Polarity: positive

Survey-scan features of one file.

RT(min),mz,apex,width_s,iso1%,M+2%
16.74,380.315,9.5e1,26,-,-
16.74,685.574,9.0e1,5,-,-
16.74,395.326,6.9e1,4,-,-
16.74,695.575,6.9e1,3,-,-
16.74,704.666,5.3e1,5,-,-
16.74,758.581,4.3e1,4,-,-
16.75,608.592,1.5e2,5,-,-
16.75,499.389,1.2e2,6,-,-
16.75,684.571,1.1e2,6,-,-
16.75,497.467,1.0e2,13,-,-
16.75,676.627,9.5e1,4,-,-
16.75,654.582,8.6e1,7,-,-
16.75,500.400,7.9e1,23,-,-
16.75,217.102,7.2e1,21,-,-
16.75,389.280,7.1e1,28,-,-
16.75,407.330,7.1e1,20,-,-
16.75,427.290,4.0e1,3,-,-
16.75,926.270,3.8e1,6,-,-
16.76,546.476,1.3e2,7,-,-
16.76,425.372,1.2e2,24,-,-
16.76,711.587,7.1e1,6,-,-
16.76,420.353,5.0e1,4,-,-
16.76,418.318,4.2e1,5,-,-
16.77,577.529,1.4e2,7,-,-
16.77,686.584,1.1e2,4,-,-
16.77,472.366,4.8e1,4,-,-
16.77,739.617,4.7e1,3,-,-
16.77,768.635,4.1e1,6,-,-
16.78,424.362,1.4e2,12,-,-
16.78,627.527,1.2e2,3,-,-
16.78,683.556,8.5e1,8,-,-
16.78,664.647,7.6e1,3,-,-
16.78,925.265,5.5e1,6,-,-
16.79,613.510,1.6e2,13,-,-
16.79,699.572,9.6e1,5,-,-
16.79,366.309,8.4e1,9,-,-
16.79,744.569,8.2e1,5,-,-
16.79,688.654,6.1e1,7,-,-
16.79,924.271,5.7e1,3,-,-
16.79,413.265,1.5e2,7,-,-
